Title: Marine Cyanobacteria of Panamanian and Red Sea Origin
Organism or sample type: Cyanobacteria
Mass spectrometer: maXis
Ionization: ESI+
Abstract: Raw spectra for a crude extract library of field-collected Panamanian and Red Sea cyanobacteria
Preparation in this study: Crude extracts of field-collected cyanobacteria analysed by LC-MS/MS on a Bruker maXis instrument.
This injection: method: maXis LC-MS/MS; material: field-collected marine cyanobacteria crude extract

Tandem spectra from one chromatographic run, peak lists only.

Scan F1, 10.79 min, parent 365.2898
109.099   536 / 119.085   1062 / 123.117   783 / 135.115   504 / 137.128   451 / 147.119   536 / 149.025   580 / 161.964   665 /
177.162   804 / 177.231   622 / 189.166   558 / 211.094   665 / 273.143   472 / 305.669   676 / 315.314   569 / 363.158   440 /
363.271   2832 / 365.286   10000

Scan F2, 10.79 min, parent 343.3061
109.101   585 / 211.154   640 / 327.240   916 / 341.149   442 / 341.237   762 / 341.286   3599 / 343.303   10000

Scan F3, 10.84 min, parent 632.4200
135.112   4666 / 187.073   3916 / 189.094   3750 / 201.077   2375 / 201.166   3625 / 205.089   3250 / 206.098   2417 / 233.088   3958 /
251.092   10000 / 269.098   4709 / 293.164   2959 / 308.150   3542 / 417.274   2749 / 439.379   2542 / 492.372   2708 / 629.392   3792 /
630.401   5669 / 632.414   7915

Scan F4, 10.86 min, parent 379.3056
91.053   742 / 95.086   781 / 105.071   651 / 109.104   742 / 117.037   872 / 123.115   1159 / 137.133   690 / 149.133   1185 /
163.147   964 / 175.146   768 / 177.161   521 / 243.842   872 / 329.323   560 / 330.280   781 / 377.179   508 / 377.286   6953 /
379.302   10000

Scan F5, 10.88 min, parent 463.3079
119.087   903 / 121.104   1281 / 161.051   617 / 177.068   1360 / 177.164   571 / 188.107   617 / 215.176   1086 / 280.124   674 /
365.283   674 / 424.279   651 / 425.281   789 / 436.363   651 / 442.956   754 / 447.425   697 / 448.452   685 / 461.311   674 /
461.377   1440 / 463.305   10000

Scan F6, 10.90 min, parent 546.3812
139.074   6208 / 162.099   3792 / 165.057   5229 / 179.068   5294 / 201.073   3921 / 207.065   7972 / 209.135   4315 / 225.076   10000 /
245.100   3724 / 263.067   3724 / 377.209   4380 / 469.356   4641 / 532.450   5097 / 543.317   5165 / 544.368   9935 / 544.433   6537 /
544.446   4903 / 546.384   9676

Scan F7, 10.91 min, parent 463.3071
109.099   523 / 121.071   345 / 121.103   615 / 137.132   437 / 143.092   391 / 160.996   356 / 165.090   391 / 191.182   356 /
199.121   402 / 228.164   333 / 365.286   391 / 397.419   351 / 430.107   368 / 445.345   586 / 460.366   385 / 461.300   408 /
461.381   1178 / 463.303   10000

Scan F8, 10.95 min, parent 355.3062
97.099   1052 / 107.086   533 / 109.100   1251 / 113.042   626 / 121.101   652 / 123.116   852 / 133.067   559 / 137.136   1292 /
149.136   692 / 177.165   1265 / 303.298   1145 / 313.294   1105 / 331.303   573 / 332.309   559 / 353.286   4102 / 355.303   10000

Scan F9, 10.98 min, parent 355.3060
95.037   764 / 101.044   872 / 107.081   831 / 109.101   697 / 125.133   1072 / 173.125   791 / 187.113   978 / 265.251   791 /
277.282   791 / 313.208   872 / 313.286   1019 / 331.304   831 / 353.251   1126 / 353.286   4370 / 355.305   10000

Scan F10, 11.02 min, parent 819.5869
332.179   68 / 463.315   65 / 493.258   79 / 507.275   67 / 539.295   74 / 549.294   83 / 567.297   246 / 568.297   158 /
756.471   78 / 775.550   93 / 776.560   80 / 791.593   88 / 792.585   74 / 804.435   69 / 815.541   91 / 816.550   303 /
817.546   161 / 819.579   10000

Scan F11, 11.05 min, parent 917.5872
480.251   966 / 503.246   3235 / 504.248   940 / 521.253   1477 / 552.273   2482 / 553.272   1091 / 565.245   3582 / 566.246   1421 /
579.260   6240 / 580.264   5054 / 581.264   1598 / 606.248   1329 / 607.255   4456 / 608.258   1681 / 639.279   6265 / 640.287   2109 /
885.548   2690 / 917.581   10000

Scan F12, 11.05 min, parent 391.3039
95.083   1066 / 131.091   601 / 135.118   642 / 149.023   3157 / 173.136   656 / 175.145   710 / 193.902   779 / 203.178   547 /
219.211   792 / 351.283   629 / 352.273   642 / 372.300   547 / 374.348   833 / 389.285   3225 / 391.303   10000

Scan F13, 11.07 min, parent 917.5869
503.242   1440 / 521.255   722 / 547.232   596 / 552.273   1819 / 553.281   573 / 565.244   2083 / 566.250   569 / 579.259   4387 /
580.262   1609 / 581.266   933 / 606.246   695 / 607.255   2285 / 608.255   718 / 639.281   3186 / 640.289   894 / 885.552   1016 /
886.552   1039 / 917.578   10000

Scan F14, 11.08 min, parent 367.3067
99.077   780 / 111.122   1005 / 123.119   544 / 151.151   898 / 221.227   508 / 239.141   485 / 243.795   685 / 355.069   485 /
365.184   615 / 365.285   6562 / 367.302   10000

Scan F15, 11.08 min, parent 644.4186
207.138   1444 / 216.106   1407 / 234.148   1537 / 256.133   2278 / 261.073   1407 / 262.142   1833 / 280.153   2092 / 283.121   1444 /
292.148   1630 / 320.151   2463 / 474.275   1500 / 534.302   1389 / 584.395   1630 / 586.405   2371 / 641.324   2019 / 641.393   2426 /
641.461   1407 / 644.410   10000

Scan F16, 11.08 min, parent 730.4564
107.086   646 / 172.085   745 / 174.128   679 / 191.181   690 / 260.156   1128 / 272.169   854 / 282.145   1117 / 300.154   1478 /
306.170   975 / 318.172   646 / 328.149   668 / 346.167   1249 / 379.303   920 / 611.410   723 / 670.430   1337 / 671.431   1161 /
709.481   679 / 730.449   10000

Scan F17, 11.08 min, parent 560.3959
105.069   1295 / 151.077   1164 / 179.069   3574 / 189.163   1459 / 197.080   2639 / 232.132   1099 / 257.103   1820 / 261.189   1180 /
336.139   1049 / 339.107   1410 / 369.233   1476 / 446.244   1279 / 448.261   1295 / 451.221   1279 / 503.341   1082 / 557.412   1082 /
558.381   4492 / 560.390   10000

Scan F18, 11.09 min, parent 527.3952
133.101   472 / 146.118   878 / 157.106   698 / 191.167   698 / 191.957   663 / 215.136   607 / 222.106   495 / 232.132   652 /
241.113   698 / 492.253   675 / 509.343   574 / 511.398   776 / 524.331   529 / 524.421   428 / 525.295   1260 / 525.369   1844 /
525.396   1339 / 527.390   10000

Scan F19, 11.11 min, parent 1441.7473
183.103   884 / 524.251   468 / 623.288   707 / 637.308   478 / 641.334   842 / 723.343   593 / 819.575   645 / 820.589   842 /
823.387   759 / 917.571   1019 / 941.463   665 / 1437.827   499 / 1441.735   10000

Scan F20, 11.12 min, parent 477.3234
109.101   300 / 121.101   296 / 149.060   367 / 153.054   1316 / 165.094   216 / 196.058   207 / 305.169   207 / 365.198   581 /
366.190   213 / 378.291   241 / 435.291   296 / 437.281   296 / 457.318   210 / 461.390   262 / 474.354   232 / 475.356   386 /
475.397   862 / 477.319   10000

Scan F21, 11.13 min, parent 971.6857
439.339   920 / 477.317   2695 / 478.336   842 / 493.277   907 / 510.497   842 / 517.351   1243 / 519.301   1179 / 519.441   1010 /
523.356   1114 / 558.364   933 / 560.394   1321 / 563.357   958 / 585.381   868 / 591.385   1581 / 607.251   2098 / 885.546   920 /
968.576   1140 / 971.681   10000

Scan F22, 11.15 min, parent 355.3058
91.055   694 / 99.065   632 / 109.102   954 / 161.096   558 / 263.195   706 / 314.286   830 / 320.333   781 / 331.305   2007 /
353.291   3110 / 355.304   10000

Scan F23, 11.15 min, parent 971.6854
439.345   1051 / 477.316   3733 / 478.319   916 / 510.501   795 / 517.343   849 / 519.379   1011 / 532.466   889 / 558.390   1172 /
560.390   862 / 561.489   849 / 563.359   822 / 591.385   1159 / 593.407   795 / 607.255   957 / 885.545   876 / 891.584   809 /
969.620   1281 / 971.675   10000

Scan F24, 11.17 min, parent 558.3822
236.131   481 / 276.119   511 / 292.221   534 / 295.190   526 / 336.140   572 / 375.149   481 / 446.249   1305 / 448.262   519 /
500.374   526 / 524.384   465 / 539.407   557 / 541.412   557 / 555.452   1099 / 556.382   724 / 556.462   1198 / 556.523   549 /
556.565   443 / 558.375   10000

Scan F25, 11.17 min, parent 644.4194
149.097   824 / 157.098   761 / 216.103   751 / 244.136   1199 / 261.157   751 / 262.144   1564 / 280.159   1011 / 472.268   970 /
474.286   1105 / 477.321   1011 / 533.313   1011 / 534.303   1522 / 584.393   1304 / 585.404   792 / 586.407   1846 / 641.329   730 /
641.471   980 / 644.412   10000

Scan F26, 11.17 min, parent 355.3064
88.872   739 / 135.113   500 / 153.167   776 / 175.149   513 / 179.180   651 / 265.245   876 / 294.200   714 / 295.275   901 /
337.359   663 / 346.829   739 / 353.291   1501 / 355.303   10000

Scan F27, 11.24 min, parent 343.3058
157.011   654 / 341.285   577 / 343.302   10000

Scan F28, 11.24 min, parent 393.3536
109.099   1250 / 135.042   1417 / 139.147   1508 / 149.023   10000 / 150.025   3157 / 153.054   2423 / 157.100   1727 / 163.147   1121 /
167.033   1366 / 175.149   1096 / 183.117   1199 / 199.148   1160 / 245.241   1108 / 253.195   1185 / 279.156   1212 / 309.259   1547 /
375.328   1199 / 391.303   5347

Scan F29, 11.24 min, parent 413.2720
131.086   3068 / 147.112   4338 / 159.110   4603 / 189.168   3174 / 190.093   3068 / 213.164   3491 / 221.221   3915 / 253.191   3068 /
271.198   4655 / 272.227   3491 / 295.192   3068 / 301.146   4498 / 309.013   3279 / 313.251   3174 / 393.353   6559 / 394.357   10000 /
395.328   3279 / 411.355   9624

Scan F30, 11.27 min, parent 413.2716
121.104   588 / 131.088   463 / 175.145   367 / 189.160   482 / 211.157   405 / 271.151   444 / 301.138   897 / 302.144   472 /
366.417   579 / 377.367   396 / 395.290   704 / 395.367   386 / 397.203   396 / 411.274   598 / 411.339   2006 / 413.267   10000
